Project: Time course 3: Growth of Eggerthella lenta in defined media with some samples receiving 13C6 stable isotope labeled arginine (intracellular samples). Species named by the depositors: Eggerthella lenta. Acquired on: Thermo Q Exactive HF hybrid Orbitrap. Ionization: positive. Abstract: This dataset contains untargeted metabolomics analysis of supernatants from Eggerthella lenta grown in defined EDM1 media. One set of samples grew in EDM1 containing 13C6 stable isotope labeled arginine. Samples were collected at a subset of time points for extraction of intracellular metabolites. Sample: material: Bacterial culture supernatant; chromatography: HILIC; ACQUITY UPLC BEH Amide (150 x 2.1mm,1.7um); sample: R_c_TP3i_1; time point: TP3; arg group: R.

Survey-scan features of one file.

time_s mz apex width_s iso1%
431 101.107 3.5e5 6 -
431 77.039 5.1e5 4 -
432 62.060 3.8e5 3 -
432 214.057 8.5e4 7 -
432 140.996 4.9e4 15 -
432 170.160 4.5e4 3 -
432 97.969 1.0e5 23 -
432 113.964 7.7e4 20 -
432 196.152 4.0e4 16 -
433 142.004 1.2e5 34 -
434 141.959 5.1e5 35 -
434 196.180 1.1e5 39 -
434 105.070 1.1e5 31 -
434 215.105 8.6e4 15 -
434 198.196 4.1e4 7 -
435 186.981 4.6e4 35 -
435 196.156 4.3e4 6 -
435 139.988 3.9e4 29 -
435 105.045 1.2e5 29 -
435 257.162 7.5e4 3 -
436 159.969 1.3e5 32 -
436 127.087 9.1e4 40 -
436 109.076 6.2e4 52 -
436 287.889 5.6e4 12 -
436 214.050 5.4e4 10 -
436 197.168 4.5e4 18 -
436 139.963 4.4e4 28 -
436 214.044 4.2e4 5 -
436 70.065 4.6e5 26 -
436 101.107 3.4e5 5 -
436 102.128 2.3e5 22 -
436 100.112 1.8e5 33 -
436 187.058 9.7e4 4 -
436 172.957 9.0e4 12 -
436 184.985 8.8e4 36 -
436 103.956 6.6e4 10 -
436 131.930 5.2e4 13 -
436 231.103 4.8e4 13 -
436 195.122 4.8e4 31 -
437 73.076 2.3e5 5 -
437 214.035 1.7e5 5 -
437 98.071 9.4e4 8 -
437 198.124 6.4e4 30 -
437 236.939 4.4e4 14 -
437 180.990 4.0e4 34 -
438 214.150 1.6e5 5 -
439 214.146 2.5e5 12 -
439 214.109 2.0e5 3 -
439 121.966 4.8e4 11 -
439 198.196 3.6e4 6 -
439 153.102 1.2e5 8 -
439 140.126 5.4e4 16 -
440 212.212 4.5e4 25 -
440 169.145 4.0e4 14 -
440 101.107 3.4e5 6 -
440 60.045 1.6e5 12 -
440 85.076 1.6e5 46 -
440 112.095 4.5e4 12 -
440 61.011 3.6e4 3 -
441 139.123 5.5e5 26 -
441 104.053 5.0e5 3 -
441 194.022 1.4e5 4 -
441 249.983 1.3e5 3 -
441 271.965 1.3e5 4 -
441 170.129 1.2e5 18 -
441 122.081 1.1e5 7 -
441 245.005 1.1e5 4 -
441 353.029 9.0e4 3 -
441 102.055 8.7e4 5 -
441 154.134 7.9e4 23 -
441 175.119 6.3e4 3 -
441 239.954 5.3e4 4 -
441 375.011 4.4e4 3 -
441 151.058 4.3e4 4 -
441 158.019 3.6e4 24 -
442 77.039 4.6e5 11 -
442 106.086 2.7e5 8 -
442 138.055 9.3e4 3 -
442 248.975 6.0e4 5 -
442 126.055 3.8e4 21 -
442 143.154 3.6e4 18 -
442 111.092 4.2e5 37 -
442 255.098 3.0e5 3 -
442 123.055 1.1e5 3 -
442 142.098 6.4e4 33 -
442 89.107 6.1e4 48 -
442 226.192 5.3e4 24 -
444 214.119 5.7e4 11 -
444 214.127 4.6e4 10 -
445 86.060 1.1e5 12 -
445 213.208 6.2e4 7 -
445 214.977 5.3e4 23 -
445 214.054 5.2e4 15 -
446 140.996 4.2e4 13 -
447 197.168 4.3e4 6 -
449 214.122 5.7e4 13 -
449 194.118 3.2e5 31 -
449 88.076 1.5e5 4 -
449 122.063 1.1e5 3 -
449 105.037 7.9e4 3 -
450 73.076 1.8e5 6 -
451 209.946 4.9e4 13 -
452 101.107 2.5e5 8 -
452 214.149 2.0e5 8 14
452 86.060 1.1e5 11 -
452 88.076 1.7e5 5 -
454 142.948 6.6e4 18 -
455 214.145 1.9e5 3 -
455 214.112 1.4e5 7 -
455 107.967 6.8e4 5 -
455 214.048 5.1e4 5 -
455 214.126 4.8e4 6 -
456 117.074 4.4e5 2 -
456 77.039 4.1e5 7 -
456 64.016 1.4e5 8 -
456 164.930 6.9e4 5 -
456 73.076 1.7e5 3 -
456 231.103 4.2e4 15 -
456 196.153 4.0e4 11 -
457 132.113 3.7e5 3 -
457 226.045 2.0e5 5 -
457 136.076 1.6e5 42 -
457 84.081 1.5e5 20 -
457 154.095 1.1e5 4 -
457 362.020 9.7e4 5 -
457 98.060 8.4e4 12 -
457 165.055 4.2e4 7 -
457 198.174 4.0e4 7 -
458 214.119 6.4e4 4 -
458 214.056 4.9e4 5 -
458 294.033 4.1e4 3 -
460 182.081 3.3e5 7 11
460 74.094 7.0e4 6 -
461 64.016 5.4e5 4 -
461 430.914 3.4e5 6 9
461 498.902 2.1e5 5 -
461 162.112 1.9e5 6 -
461 73.076 1.6e5 4 -
461 566.889 1.3e5 5 -
461 116.423 9.6e4 5 -
461 115.720 7.6e4 8 -
461 233.123 7.4e4 10 -
461 702.864 6.4e4 4 -
461 634.876 6.0e4 5 -
461 434.001 5.1e4 8 -
461 140.068 5.0e4 9 -
461 196.121 4.0e4 3 -
461 770.850 3.7e4 4 -
461 158.964 5.3e5 7 -
461 362.926 4.4e5 6 -
461 165.131 2.6e5 6 -
461 294.939 2.5e5 7 -
461 298.025 1.9e5 6 -
461 218.152 1.4e5 5 -
461 115.719 9.3e4 4 -
461 214.060 8.1e4 5 -
461 231.091 7.5e4 10 -
461 366.013 7.3e4 6 -
461 240.095 6.1e4 4 -
461 218.114 5.4e4 6 -
461 220.168 5.0e4 7 -
461 90.091 4.3e4 59 -
461 201.088 3.9e4 7 -
462 77.039 4.8e5 2 -
462 214.034 2.6e5 3 -
462 60.045 1.8e5 14 -
462 102.128 1.7e5 4 12
462 88.076 1.6e5 7 -
462 501.988 8.8e4 5 -
462 230.037 8.0e4 6 -
462 180.075 6.1e4 4 -
462 119.083 5.1e4 8 -
462 141.066 4.0e4 6 -
462 211.069 3.9e4 5 -
462 228.022 4.5e5 5 10
462 117.068 3.3e5 4 -
462 296.009 2.3e5 5 -
462 363.997 1.1e5 6 -
462 431.985 8.5e4 6 -
462 329.153 8.2e4 5 -
462 165.064 7.2e4 12 -
462 499.972 6.5e4 6 -
462 569.975 5.6e4 5 -
462 367.083 5.1e4 4 -
462 200.164 4.2e4 12 -
462 637.963 4.2e4 4 -
462 170.118 4.1e4 18 -
462 501.199 3.5e4 6 -
463 83.060 1.1e5 9 -
463 175.119 8.9e4 10 -
463 138.053 5.2e4 6 -
463 331.169 4.2e4 6 -
463 567.960 4.2e4 6 -
463 311.234 4.0e4 5 -
464 120.103 3.9e5 56 -
464 101.107 2.8e5 14 -
464 214.144 1.9e5 6 -
464 214.151 1.9e5 2 -
464 88.076 1.9e5 4 -
464 124.087 1.6e5 106 -
464 143.118 6.4e4 6 -
464 72.082 6.2e4 4 -
464 173.128 6.2e4 12 -
464 103.087 4.4e4 17 -
464 230.085 4.0e4 11 -
464 89.071 4.0e4 33 -
464 212.212 3.8e4 55 -
464 69.045 3.7e4 12 -
464 111.092 3.2e5 16 -
464 73.076 1.7e5 9 -
464 113.107 1.4e5 48 -
464 196.118 5.0e4 10 -
464 78.042 4.3e4 8 -
464 170.081 3.7e4 8 -
464 137.068 3.5e4 8 -
465 214.048 5.9e4 20 -
465 117.077 4.8e4 8 -
465 196.151 4.6e4 4 -
465 440.870 3.7e4 6 -
466 75.100 5.7e5 3 -
466 213.213 1.2e5 18 -
466 243.942 7.2e4 6 -
466 216.923 5.6e4 18 -
466 184.889 4.3e4 6 -
467 214.067 1.9e5 9 -
467 196.180 1.5e5 6 -
467 100.112 1.5e5 30 -
467 196.180 1.2e5 10 -
467 164.930 1.0e5 11 -
467 80.948 4.4e4 26 -
467 96.081 4.1e4 8 -
467 95.049 2.1e5 40 -
467 105.045 1.6e5 9 -
467 304.894 1.6e5 13 -
467 214.116 1.0e5 10 -
467 229.155 6.2e4 7 -
467 250.178 5.5e4 18 -
467 200.074 4.7e4 13 -
467 306.895 4.5e4 12 -
468 77.039 6.1e5 3 -
468 214.147 2.8e5 28 -
468 198.177 1.7e5 10 -
468 148.043 1.2e5 3 -
468 214.128 6.6e4 10 -
468 119.086 6.0e4 8 -
468 372.882 5.6e4 13 -
468 213.975 4.9e4 18 -
469 197.167 6.1e4 12 -
469 90.055 3.2e5 7 -
469 60.045 2.4e5 5 -
469 64.016 1.4e5 7 -
469 236.906 4.1e4 14 -
469 288.196 3.6e4 18 -
470 158.023 1.2e5 5 -
470 231.111 1.2e5 10 -
470 216.081 9.6e4 12 15
471 70.065 3.3e5 2 -
471 104.071 2.4e5 5 -
471 157.084 5.5e4 20 -
471 220.170 4.3e4 7 -
471 148.097 5.0e5 5 -
471 73.076 1.6e5 3 -
471 118.069 4.5e4 16 -
471 139.050 4.2e4 9 -
472 116.107 1.0e5 51 -
472 215.081 7.8e4 7 -
472 214.140 4.8e4 7 -
473 196.184 6.4e4 4 -
473 171.186 1.4e5 4 -
473 214.055 5.6e4 14 -
474 196.156 8.1e4 25 -
474 219.048 5.3e4 27 -
474 238.908 4.5e4 8 -
474 215.077 3.8e4 8 -
475 189.135 3.8e5 8 10
475 101.107 2.4e5 14 -
475 214.112 2.2e5 14 -
475 95.049 2.0e5 5 -
475 198.181 1.3e5 6 -
475 197.168 7.2e4 17 -
475 196.153 6.1e4 10 -
475 78.042 4.6e4 12 -
475 210.185 3.7e4 5 -
475 90.977 1.2e5 9 -
475 140.996 6.6e4 25 -
475 162.907 5.2e4 17 -
476 90.055 3.2e5 8 -
476 60.045 2.8e5 6 -
476 214.034 2.4e5 6 -
476 198.177 2.3e5 14 -
476 74.109 4.0e4 7 -
477 73.076 1.6e5 6 -
477 220.170 4.0e4 8 -
477 142.123 3.9e4 8 -
477 70.065 3.6e5 8 -
477 239.106 8.1e4 2 -
479 102.128 2.3e5 73 -
479 107.967 1.1e5 18 -
479 215.105 8.9e4 6 -
479 198.196 5.9e4 18 -
479 196.118 5.4e4 8 -
479 140.962 3.8e4 12 -
480 134.060 8.1e4 5 -
480 119.086 6.6e4 32 -
480 209.946 5.8e4 15 -
480 90.055 4.2e5 3 6
480 158.035 4.0e4 9 -
481 132.077 3.4e5 3 -
482 494.812 2.6e5 3 -
482 134.019 5.1e4 4 -
482 189.123 4.8e4 5 -
482 470.812 7.8e4 6 -
482 159.121 5.3e4 30 -
482 521.774 4.8e4 3 -
482 228.232 3.7e4 24 -
483 95.049 2.3e5 18 -
484 60.045 2.8e5 5 -
484 70.065 2.6e5 6 -
484 120.103 2.5e5 15 -
484 132.104 6.1e4 7 -
484 277.910 4.6e4 21 -
484 314.850 4.0e4 22 -
484 159.027 3.7e4 9 -
484 105.045 1.6e5 15 16
484 196.119 5.9e4 17 -
484 462.147 3.8e4 53 -
485 214.071 3.8e5 12 -
485 214.972 1.7e5 5 -
485 213.213 1.4e5 19 -
485 214.057 7.1e4 11 -
485 214.133 5.1e4 20 -
487 158.024 1.4e5 5 -
487 192.102 5.2e4 20 -
488 196.166 3.6e5 5 -
488 216.081 1.1e5 4 -
488 214.311 3.9e4 16 -
488 231.111 1.2e5 5 -
488 199.975 4.4e4 8 -
489 196.155 8.1e4 27 -
489 287.889 5.3e4 12 -
489 215.077 3.8e4 7 -
489 198.177 2.4e5 8 -
489 129.102 1.7e5 10 -
489 196.122 3.7e4 4 -
490 197.168 8.0e4 18 -
491 60.045 3.3e5 9 -
491 189.123 7.0e4 2 -
491 96.081 3.6e4 27 -
491 122.081 2.8e5 6 -
491 73.076 1.5e5 28 -
491 215.105 8.9e4 9 -
491 163.054 4.7e4 3 -
492 175.108 3.4e5 3 -
492 70.065 3.2e5 6 -
492 412.101 2.6e5 4 -
492 315.025 2.2e5 5 -
492 92.037 1.9e5 5 -
492 84.044 1.8e5 4 -
492 249.017 1.7e5 5 -
492 411.094 1.5e5 3 -
492 121.063 1.5e5 2 -
492 112.087 1.3e5 4 -
492 214.126 9.5e4 4 -
492 607.061 9.1e4 3 -
492 214.050 9.1e4 4 -
492 197.090 9.1e4 2 -
492 213.208 7.7e4 8 -
492 214.977 7.6e4 11 -
492 152.047 7.4e4 78 -
492 585.080 6.9e4 3 -
492 146.027 6.5e4 5 -
492 333.148 5.7e4 3 -
492 159.027 4.9e4 16 -
492 121.065 4.8e4 9 -
492 156.077 4.5e4 3 -
492 250.178 4.4e4 14 -
492 133.097 4.3e4 4 -
493 164.030 6.0e5 6 -
493 214.147 3.4e5 4 -
493 175.119 2.7e5 5 -
493 293.043 2.6e5 4 -
493 434.084 2.5e5 4 14
493 101.107 2.1e5 16 -
493 214.115 1.4e5 4 -
493 214.060 1.3e5 7 -
493 204.991 1.3e5 4 -
493 117.102 1.2e5 113 -
493 414.102 1.0e5 3 -
493 456.066 1.0e5 5 -
493 433.076 8.7e4 4 -
493 214.133 7.4e4 7 -
493 129.066 7.2e4 5 -
493 198.196 6.7e4 4 -
493 293.944 6.0e4 6 -
493 139.050 5.3e4 19 -
493 391.020 5.3e4 4 -
493 213.975 5.2e4 16 -
493 95.060 4.2e4 7 -
493 215.011 4.2e4 5 -
493 88.076 2.0e5 23 -
